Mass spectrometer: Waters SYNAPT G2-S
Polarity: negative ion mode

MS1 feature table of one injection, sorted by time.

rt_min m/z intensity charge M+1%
8.30 496.280 3.0e3 1 31
8.30 511.228 2.5e3 - -
8.30 478.285 2.3e3 - -
8.30 523.316 1.7e3 - -
8.30 1049.544 1.5e3 - -
8.30 619.209 1.5e3 - -
8.30 641.191 1.5e3 - -
8.30 537.250 1.5e3 - -
8.30 904.557 1.2e3 - -
8.30 400.215 1.1e3 1 30
8.30 519.276 8.7e2 - -
8.30 483.308 8.6e2 - -
8.30 549.226 7.8e2 - -
8.30 433.287 7.2e2 - -
8.30 605.236 6.8e2 - -
8.30 771.411 5.6e2 - -
8.30 516.276 4.7e2 - -
8.32 683.253 3.2e3 1 22
8.32 584.283 1.9e3 - -
8.32 611.240 1.6e3 1 32
8.32 635.281 1.1e3 - -
8.32 611.320 1.1e3 - -
8.32 540.334 7.8e2 - -
8.32 679.226 7.0e2 - -
8.32 639.224 6.3e2 - -
8.34 494.293 4.1e3 1 27
8.34 645.326 9.3e2 - -
8.34 562.281 6.2e2 - -
8.34 473.092 4.8e2 - -
8.34 534.284 4.6e2 - -
8.35 586.298 3.9e3 - -
8.35 513.776 2.7e3 - -
8.35 337.118 2.7e3 - -
8.35 637.295 2.6e3 - -
8.35 473.180 1.8e3 - -
8.35 559.279 1.2e3 - -
8.35 601.246 1.1e3 - -
8.35 296.617 8.8e2 - -
8.35 641.237 8.1e2 - -
8.35 384.934 6.4e2 - -
8.35 497.294 5.6e2 - -
8.37 418.176 2.8e3 - -
8.37 661.356 1.5e3 - -
8.37 533.301 6.9e2 - -
8.37 213.150 5.0e2 - -
8.39 491.297 4.1e3 - -
8.39 525.268 3.4e3 1 35
8.39 487.342 1.4e3 - -
8.39 321.210 1.3e3 - -
8.39 497.239 6.7e2 - -
8.39 279.163 6.1e2 - -
8.39 533.231 5.9e2 - -
8.39 461.287 5.5e2 - -
8.39 656.360 4.0e2 - -
8.40 495.235 4.1e3 - -
8.40 603.214 2.5e3 - -
8.40 593.253 1.5e3 - -
8.40 521.259 1.2e3 - -
8.40 519.274 9.9e2 - -
8.40 377.200 7.7e2 - -
8.40 520.784 6.9e2 - -
8.40 483.273 6.8e2 - -
8.40 337.204 6.3e2 - -
8.40 514.777 6.2e2 - -
8.40 551.205 6.2e2 - -
8.40 481.160 5.1e2 - -
8.42 339.074 4.1e3 - -
8.42 471.310 3.8e3 1 30
8.42 528.107 1.9e3 1 34
8.42 149.061 1.8e3 - -
8.42 539.297 1.3e3 - -
8.42 445.184 1.1e3 - -
8.42 521.250 7.3e2 - -
8.42 193.087 6.9e2 - -
8.42 447.240 6.0e2 - -
8.42 646.332 5.6e2 - -
8.42 319.117 5.1e2 - -
8.45 647.340 4.1e3 1 44
8.47 248.960 1.6e3 - -
8.47 509.255 1.0e3 - -
8.47 180.973 8.9e2 - -
8.47 295.108 7.8e2 - -
8.47 242.943 6.2e2 - -
8.47 628.332 5.4e2 - -
8.47 310.931 4.4e2 - -
8.48 174.956 2.0e3 - -
8.48 629.332 9.6e2 - -
8.48 521.284 9.0e2 - -
8.48 354.173 8.1e2 - -
8.48 526.317 7.2e2 - -
8.48 457.295 6.2e2 - -
8.48 325.183 6.2e2 - -
8.48 333.130 4.7e2 - -
8.50 567.292 4.7e3 1 38
8.50 281.123 1.6e3 - -
8.50 685.257 1.3e3 1 24
8.50 291.163 1.1e3 - -
8.50 635.276 6.3e2 1 64
8.50 584.281 6.2e2 - -
8.52 112.986 2.5e3 - -
8.52 531.293 2.2e3 - -
8.52 279.614 1.0e3 - -
8.52 521.268 5.9e2 - -
8.52 625.358 5.3e2 - -
8.52 452.921 5.1e2 - -
8.52 154.947 4.7e2 - -
8.54 251.132 3.4e3 1 13
8.54 699.333 2.2e3 1 38
8.54 318.131 9.0e2 - -
8.54 546.284 5.9e2 - -
8.54 309.170 4.6e2 - -
8.54 378.918 4.3e2 - -
8.55 497.290 2.2e3 - -
8.55 236.106 2.0e3 - -
8.55 614.309 1.9e3 - -
8.55 221.155 1.8e3 - -
8.55 329.151 1.5e3 1 26
8.55 347.207 1.4e3 - -
8.55 361.163 1.4e3 - -
8.55 389.268 1.1e3 - -
8.55 904.555 1.1e3 1 60
8.55 506.291 9.0e2 - -
8.55 263.131 8.4e2 - -
8.55 583.290 7.7e2 - -
8.55 565.276 7.6e2 - -
8.55 501.280 7.1e2 - -
8.55 457.256 5.4e2 - -
8.55 448.214 4.7e2 - -
8.55 467.279 4.3e2 - -
8.57 485.325 2.6e3 - -
8.57 313.157 2.5e3 1 15
8.57 396.970 1.9e3 - -
8.57 553.312 1.3e3 - -
8.57 520.281 1.1e3 - -
8.57 261.978 1.0e3 - -
8.57 341.186 5.1e2 - -
8.57 330.980 4.2e2 - -
8.59 339.074 2.4e3 1 26
8.59 593.271 2.4e3 1 23
8.59 269.176 1.0e3 - -
8.59 418.972 9.7e2 - -
8.59 455.278 6.3e2 - -
8.59 608.264 4.8e2 - -
8.60 341.150 3.0e3 - -
8.60 449.326 1.1e3 - -
8.60 391.284 1.0e3 - -
8.60 268.868 8.0e2 - -
8.60 459.271 5.4e2 - -
8.60 205.159 5.0e2 - -
8.60 464.183 4.3e2 - -
8.63 539.298 2.8e3 1 39
8.63 418.176 2.6e3 - -
8.63 373.202 7.1e2 - -
8.65 311.222 1.3e3 - -
8.65 289.120 7.4e2 - -
8.65 223.134 7.1e2 - -
8.65 379.212 6.4e2 - -
8.65 605.271 5.9e2 - -
8.67 274.885 1.8e3 - -
8.67 487.340 1.4e3 - -
8.67 402.231 1.1e3 - -
8.67 542.286 7.3e2 1 56
8.67 568.360 6.6e2 - -
8.67 473.323 6.3e2 - -
8.67 318.631 5.4e2 - -
8.67 584.288 4.9e2 - -
8.67 289.618 4.5e2 - -
8.69 517.314 4.3e3 1 14
8.69 463.299 2.6e3 - -
8.69 206.898 1.5e3 - -
8.69 469.203 1.3e3 2 53
8.69 531.285 8.4e2 - -
8.69 200.881 6.0e2 - -
8.69 522.322 5.7e2 1 51
8.69 300.809 5.6e2 - -
8.69 283.137 4.8e2 - -
8.70 387.285 3.5e3 - -
8.70 420.248 3.4e3 - -
8.70 629.330 2.8e3 - -
8.70 149.061 1.8e3 - -
8.70 421.295 1.2e3 1 31
8.70 342.872 1.1e3 - -
8.70 525.279 8.1e2 1 48
8.70 315.117 7.4e2 - -
8.70 409.235 7.3e2 - -
8.70 529.113 6.9e2 1 51
8.70 389.199 4.5e2 - -
8.70 258.084 4.5e2 - -
8.72 288.619 2.3e3 - -
8.72 445.294 1.3e3 1 43
8.72 475.197 1.0e3 - -
8.72 554.381 8.6e2 - -
8.72 512.113 6.7e2 1 50
8.72 637.257 4.2e2 - -
8.72 257.846 4.1e2 - -
8.74 553.314 2.4e3 1 42
8.74 403.248 2.1e3 - -
8.74 485.290 1.8e3 - -
8.74 391.211 8.7e2 - -
8.74 395.243 6.4e2 - -
